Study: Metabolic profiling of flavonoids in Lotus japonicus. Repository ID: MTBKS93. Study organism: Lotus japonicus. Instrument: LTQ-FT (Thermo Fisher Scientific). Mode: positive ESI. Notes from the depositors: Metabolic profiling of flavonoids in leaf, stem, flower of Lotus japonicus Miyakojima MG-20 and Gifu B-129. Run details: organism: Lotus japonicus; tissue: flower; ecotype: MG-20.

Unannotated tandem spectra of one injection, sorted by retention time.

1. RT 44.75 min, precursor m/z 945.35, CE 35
HIGH (above 40% of base peak): 667.07 914.89 | MID (10-40%): 365.23 367.24 407.10 419.03 583.06 601.00 631.22 655.05 685.08 691.28 697.02 861.16 879.29 897.18 899.27 927.03

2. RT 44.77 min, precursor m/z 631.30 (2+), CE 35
HIGH (above 40% of base peak): 386.92 467.87 468.93 476.91 549.92 557.97 777.04 953.03 | MID (10-40%): 379.96 388.82 395.88 459.88 461.95 591.66 592.43 596.94 615.23 790.97

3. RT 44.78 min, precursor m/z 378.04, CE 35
HIGH (above 40% of base peak): 309.95 | MID (10-40%): 309.13 310.90 | LOW (below 10%): 307.91

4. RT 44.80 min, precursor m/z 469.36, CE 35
HIGH (above 40% of base peak): 235.30 455.50 | MID (10-40%): 203.19 309.34 325.05 381.42 382.27 386.88 387.79 423.84 425.09 443.30 450.26 451.33 452.25 452.93 453.65 459.03

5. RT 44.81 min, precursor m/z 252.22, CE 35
HIGH (above 40% of base peak): 207.13 | MID (10-40%): 208.07 | LOW (below 10%): 114.96 117.09 172.99 174.11 175.11 194.96 230.18 233.05 243.18

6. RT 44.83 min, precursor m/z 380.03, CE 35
HIGH (above 40% of base peak): 311.03 311.97 | MID (10-40%): 309.95 312.99

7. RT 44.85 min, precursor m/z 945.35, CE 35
HIGH (above 40% of base peak): 667.21 926.12 | MID (10-40%): 365.19 367.19 443.30 600.99 655.13 681.18 684.87 697.05 879.09 899.33 900.40 909.22 914.93 922.12 925.07 927.11

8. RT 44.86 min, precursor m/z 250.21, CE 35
HIGH (above 40% of base peak): 173.02 | MID (10-40%): 114.95 116.98 174.04 | LOW (below 10%): 101.09 116.04 174.99 231.05

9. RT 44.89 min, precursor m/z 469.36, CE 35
HIGH (above 40% of base peak): 235.17 309.20 450.11 451.20 452.23 458.93 | MID (10-40%): 203.10 259.03 297.14 329.09 387.43 413.25 424.42 426.99 433.31 443.36 453.35 460.33

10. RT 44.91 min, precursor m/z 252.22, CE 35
HIGH (above 40% of base peak): 207.09 | LOW (below 10%): 115.06 117.15 173.16 174.06 175.14 195.08 208.15 230.13 235.16

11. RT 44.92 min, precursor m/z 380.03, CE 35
HIGH (above 40% of base peak): 310.91 311.93 | MID (10-40%): 309.97 312.88

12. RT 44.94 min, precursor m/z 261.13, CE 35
HIGH (above 40% of base peak): 98.03 261.09 | MID (10-40%): 140.09 242.14 243.10 244.17 | LOW (below 10%): 99.08 117.99 122.10 126.21 144.13 204.27 217.12 218.58 220.10 225.49 240.30 251.26

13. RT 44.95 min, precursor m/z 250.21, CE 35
HIGH (above 40% of base peak): 172.99 | MID (10-40%): 114.99 117.02 174.05 | LOW (below 10%): 101.10 116.13 175.00 231.14

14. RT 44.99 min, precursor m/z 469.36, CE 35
HIGH (above 40% of base peak): 309.24 325.13 449.96 451.22 | MID (10-40%): 203.08 235.27 308.54 335.83 380.56 424.47 427.19 428.87 433.46 443.37 450.62 452.07 453.15 459.53

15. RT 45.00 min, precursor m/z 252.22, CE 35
HIGH (above 40% of base peak): 207.07 | LOW (below 10%): 173.10 174.22 175.17 195.13 208.21 233.08

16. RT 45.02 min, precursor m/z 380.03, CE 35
HIGH (above 40% of base peak): 311.00 311.98 | MID (10-40%): 309.98 312.97

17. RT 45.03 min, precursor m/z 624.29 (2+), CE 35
HIGH (above 40% of base peak): 467.97 476.86 542.83 953.05 | MID (10-40%): 290.15 298.93 379.96 386.98 388.80 395.73 461.04 541.78 557.76 577.78 597.33 604.23 607.09 777.08

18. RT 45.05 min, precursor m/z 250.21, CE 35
HIGH (above 40% of base peak): 172.98 | MID (10-40%): 114.99 117.03 174.05 175.01 | LOW (below 10%): 101.01 116.09 231.08

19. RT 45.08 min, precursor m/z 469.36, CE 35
HIGH (above 40% of base peak): 235.17 309.14 382.36 451.21 | MID (10-40%): 203.18 259.22 294.46 325.10 337.24 354.20 396.43 423.18 428.01 433.11 443.31 450.17 452.23 459.22

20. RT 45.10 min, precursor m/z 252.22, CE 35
HIGH (above 40% of base peak): 207.04 | LOW (below 10%): 172.98 174.03 175.13 195.20 208.13 232.99 234.17

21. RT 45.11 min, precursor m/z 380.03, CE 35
HIGH (above 40% of base peak): 311.97 | MID (10-40%): 310.03 310.97 | LOW (below 10%): 312.98

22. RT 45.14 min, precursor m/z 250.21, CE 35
HIGH (above 40% of base peak): 172.97 | MID (10-40%): 114.91 117.06 174.10 | LOW (below 10%): 100.98 116.07 175.05 231.00

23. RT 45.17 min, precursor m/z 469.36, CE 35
HIGH (above 40% of base peak): 235.26 309.31 450.22 451.33 452.34 | MID (10-40%): 203.02 259.18 325.11 354.07 382.05 388.06 422.86 425.05 429.03 443.21 453.24 454.16 458.83

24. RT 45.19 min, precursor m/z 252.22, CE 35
HIGH (above 40% of base peak): 207.01 | LOW (below 10%): 115.00 117.06 173.03 174.02 175.06 195.00 207.97 209.90 235.07

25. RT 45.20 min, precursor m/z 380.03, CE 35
HIGH (above 40% of base peak): 311.90 | MID (10-40%): 309.96 310.94 312.90

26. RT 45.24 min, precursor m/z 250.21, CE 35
HIGH (above 40% of base peak): 172.97 | MID (10-40%): 115.00 117.11 174.03 | LOW (below 10%): 100.94 116.12 174.95 231.08

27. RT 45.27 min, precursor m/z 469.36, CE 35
HIGH (above 40% of base peak): 235.24 259.15 309.32 443.30 450.11 451.07 | MID (10-40%): 203.04 297.05 325.12 373.14 388.53 424.99 427.10 428.28 432.97 452.09 458.50 459.21

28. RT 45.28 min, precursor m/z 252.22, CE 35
HIGH (above 40% of base peak): 207.10 | LOW (below 10%): 115.05 173.09 174.18 175.03 195.16 208.14 210.09 233.12

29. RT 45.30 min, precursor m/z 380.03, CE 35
HIGH (above 40% of base peak): 310.92 311.94 | MID (10-40%): 309.94 312.92

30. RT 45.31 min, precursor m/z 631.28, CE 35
HIGH (above 40% of base peak): 510.08 | MID (10-40%): 478.07 511.19 599.13 | LOW (below 10%): 369.23 479.11 490.24 491.24 508.13 600.21

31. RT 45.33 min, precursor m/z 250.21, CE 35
HIGH (above 40% of base peak): 172.99 | MID (10-40%): 114.96 117.03 174.01 | LOW (below 10%): 101.03 116.00 174.95 231.00

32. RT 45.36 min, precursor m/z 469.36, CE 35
HIGH (above 40% of base peak): 235.14 309.14 425.28 443.20 451.04 451.78 | MID (10-40%): 203.20 259.15 305.93 307.14 324.94 337.32 371.12 423.15 433.09 449.87 453.29 459.94

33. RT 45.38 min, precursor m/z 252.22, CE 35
HIGH (above 40% of base peak): 207.10 | LOW (below 10%): 117.15 173.09 174.23 175.14 195.08 208.08 235.21 244.02

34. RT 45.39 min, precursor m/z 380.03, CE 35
HIGH (above 40% of base peak): 311.90 | MID (10-40%): 309.96 310.94 312.95

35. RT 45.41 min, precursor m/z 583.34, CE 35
HIGH (above 40% of base peak): 289.10 450.85 | MID (10-40%): 271.14 421.02 553.21 554.09 555.16 | LOW (below 10%): 235.33 253.35 403.06 420.37 432.73 564.92 573.26 574.19 575.21

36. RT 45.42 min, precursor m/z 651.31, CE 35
HIGH (above 40% of base peak): 494.16 | MID (10-40%): 495.18 615.17 619.18 | LOW (below 10%): 436.19 462.06 479.94 583.21 591.14 601.08 616.21 618.23 620.23 632.15 633.10 634.28

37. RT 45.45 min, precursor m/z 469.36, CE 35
HIGH (above 40% of base peak): 235.20 309.15 425.04 | MID (10-40%): 202.95 259.13 345.09 357.02 386.93 426.24 433.17 443.34 449.57 450.34 451.20 452.12 453.06 453.79 458.92

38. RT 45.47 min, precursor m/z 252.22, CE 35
HIGH (above 40% of base peak): 207.06 | LOW (below 10%): 117.08 172.97 174.12 175.01 195.16 197.11 208.20 233.12 235.12

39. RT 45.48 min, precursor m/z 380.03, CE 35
HIGH (above 40% of base peak): 311.02 311.95 | MID (10-40%): 310.06 313.03

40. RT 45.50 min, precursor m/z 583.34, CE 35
HIGH (above 40% of base peak): 289.03 450.87 | MID (10-40%): 271.14 553.39 | LOW (below 10%): 235.37 253.15 420.92 554.52 555.34 560.49 564.87 565.89 573.12 574.09 575.10

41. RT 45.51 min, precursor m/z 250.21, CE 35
HIGH (above 40% of base peak): 173.06 | MID (10-40%): 114.94 117.00 174.10 | LOW (below 10%): 101.12 116.16 175.10 230.94

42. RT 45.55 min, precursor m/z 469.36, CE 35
HIGH (above 40% of base peak): 425.25 | MID (10-40%): 235.25 259.07 309.16 341.06 357.20 383.16 426.33 451.13 453.06 459.28 | LOW (below 10%): 203.03 323.39 381.79 427.18 433.15 443.28 458.52

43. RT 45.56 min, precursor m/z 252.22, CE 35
HIGH (above 40% of base peak): 207.05 | LOW (below 10%): 173.17 174.07 175.07 195.14 208.05 235.12 244.24

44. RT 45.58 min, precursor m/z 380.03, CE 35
HIGH (above 40% of base peak): 310.97 311.98 | MID (10-40%): 309.97 312.99

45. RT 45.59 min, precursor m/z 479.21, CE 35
HIGH (above 40% of base peak): 437.96 461.19 | MID (10-40%): 315.08 316.21 317.15 439.05 455.48 | LOW (below 10%): 285.25 303.02 332.12 435.23 443.18 454.50 456.66 460.55

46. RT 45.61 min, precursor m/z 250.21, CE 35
HIGH (above 40% of base peak): 173.05 | MID (10-40%): 114.94 117.02 | LOW (below 10%): 101.00 116.09 174.07 174.98 231.00

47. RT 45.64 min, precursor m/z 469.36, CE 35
HIGH (above 40% of base peak): 425.20 | MID (10-40%): 235.22 309.20 426.21 | LOW (below 10%): 245.18 259.08 289.04 341.13 357.23 383.01 423.01 427.34 433.11 443.20 450.44 451.29 452.29 458.92

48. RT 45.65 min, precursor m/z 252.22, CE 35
HIGH (above 40% of base peak): 207.07 | LOW (below 10%): 114.95 116.97 173.12 174.14 175.11 195.13 208.12 210.08 235.18 244.06

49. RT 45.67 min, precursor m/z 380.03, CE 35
HIGH (above 40% of base peak): 310.94 311.91 | MID (10-40%): 309.91 312.90

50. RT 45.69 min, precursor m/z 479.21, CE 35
HIGH (above 40% of base peak): 437.96 | MID (10-40%): 438.95 455.56 461.16 | LOW (below 10%): 285.35 315.31 316.16 317.11 332.24 435.20

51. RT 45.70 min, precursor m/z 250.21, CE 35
HIGH (above 40% of base peak): 173.03 | MID (10-40%): 114.94 116.97 174.00 | LOW (below 10%): 101.01 116.05 174.98 230.95

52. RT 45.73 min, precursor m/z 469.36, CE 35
HIGH (above 40% of base peak): 425.21 451.21 | MID (10-40%): 235.28 309.15 426.25 452.28 | LOW (below 10%): 203.06 259.23 289.14 382.32 383.22 407.37 423.17 424.33 427.32 433.11 443.21 450.23

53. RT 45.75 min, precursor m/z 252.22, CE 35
HIGH (above 40% of base peak): 207.03 | MID (10-40%): 208.06 | LOW (below 10%): 174.12 175.11 195.26

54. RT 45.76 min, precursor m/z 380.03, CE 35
HIGH (above 40% of base peak): 310.96 311.94 | MID (10-40%): 309.98 312.93

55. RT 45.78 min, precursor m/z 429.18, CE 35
HIGH (above 40% of base peak): 181.18 | MID (10-40%): 145.12 163.10 410.87 | LOW (below 10%): 182.28 230.94 375.19 393.02

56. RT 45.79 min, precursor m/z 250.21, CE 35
HIGH (above 40% of base peak): 173.02 | MID (10-40%): 114.95 117.03 174.08 | LOW (below 10%): 101.08 116.02 175.00 231.00

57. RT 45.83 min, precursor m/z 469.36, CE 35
HIGH (above 40% of base peak): 235.32 425.22 451.18 | MID (10-40%): 308.62 309.24 424.04 426.26 443.25 450.38 452.17 | LOW (below 10%): 259.18 324.95 370.75 423.01 427.24 431.94 453.29 458.49

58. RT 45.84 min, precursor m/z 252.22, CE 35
HIGH (above 40% of base peak): 207.03 | LOW (below 10%): 151.17 173.03 174.08 175.15 195.11 208.14 230.76

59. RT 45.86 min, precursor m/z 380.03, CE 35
HIGH (above 40% of base peak): 311.01 311.99 | MID (10-40%): 310.00 313.01

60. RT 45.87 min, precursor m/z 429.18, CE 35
HIGH (above 40% of base peak): 181.09 | MID (10-40%): 163.12 410.87 | LOW (below 10%): 145.14 182.01 230.99 375.09 392.95

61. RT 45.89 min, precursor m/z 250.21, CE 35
HIGH (above 40% of base peak): 173.05 | MID (10-40%): 114.96 117.10 | LOW (below 10%): 100.96 115.96 174.07 175.08 230.99

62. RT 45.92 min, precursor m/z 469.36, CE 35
HIGH (above 40% of base peak): 235.23 309.25 423.87 425.20 451.12 452.17 | MID (10-40%): 297.04 324.34 370.85 388.16 389.09 422.90 426.27 432.02 439.38 443.25 450.19 459.33

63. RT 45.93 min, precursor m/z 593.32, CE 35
HIGH (above 40% of base peak): 309.22 327.26 557.17 | MID (10-40%): 217.20 235.23 253.28 271.22 291.23 328.32 345.17 395.25 435.27 521.26 539.17 575.23 576.20 | LOW (below 10%): 540.27 574.30

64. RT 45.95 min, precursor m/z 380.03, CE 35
HIGH (above 40% of base peak): 311.02 311.97 | MID (10-40%): 310.03 312.99

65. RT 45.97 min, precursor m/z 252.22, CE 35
HIGH (above 40% of base peak): 207.07 | LOW (below 10%): 173.01 174.06 175.04 194.98 208.13 233.10 235.08

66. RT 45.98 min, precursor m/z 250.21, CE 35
HIGH (above 40% of base peak): 173.02 | MID (10-40%): 114.96 117.03 174.09 | LOW (below 10%): 100.92 116.20 133.08 175.08 230.95

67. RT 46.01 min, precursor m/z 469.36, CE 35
HIGH (above 40% of base peak): 323.20 341.05 459.17 | MID (10-40%): 235.28 309.14 311.24 324.25 342.09 425.22 436.78 443.01 450.52 451.24 452.17 453.20 | LOW (below 10%): 290.90 340.42 424.18

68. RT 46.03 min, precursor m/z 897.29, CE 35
HIGH (above 40% of base peak): 291.14 308.96 495.23 557.10 558.95 583.14 601.10 618.99 649.15 866.85 878.03 879.23 | MID (10-40%): 311.25 389.03 425.06 564.95 631.21 877.08

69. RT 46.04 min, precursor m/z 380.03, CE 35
HIGH (above 40% of base peak): 311.03 311.98 | MID (10-40%): 310.03 313.09

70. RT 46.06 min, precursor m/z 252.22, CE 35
HIGH (above 40% of base peak): 207.08 | LOW (below 10%): 173.21 174.26 175.10 195.22 197.27 208.17 233.07 235.15

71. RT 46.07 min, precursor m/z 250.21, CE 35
HIGH (above 40% of base peak): 172.95 | MID (10-40%): 114.98 117.03 | LOW (below 10%): 101.07 116.12 174.05 175.03 230.92

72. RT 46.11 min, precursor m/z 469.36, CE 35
HIGH (above 40% of base peak): 323.18 340.99 | MID (10-40%): 342.02 459.14 | LOW (below 10%): 235.27 311.13 324.20 425.06 425.82 436.92 437.67 444.09 445.95 446.72 450.24 451.14 452.42 453.29

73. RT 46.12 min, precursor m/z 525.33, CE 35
HIGH (above 40% of base peak): 507.20 | MID (10-40%): 345.29 481.21 | LOW (below 10%): 363.20 436.08 453.01 482.32 494.24 508.35 509.43

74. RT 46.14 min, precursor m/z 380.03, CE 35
HIGH (above 40% of base peak): 310.98 311.98 | MID (10-40%): 309.98 313.11
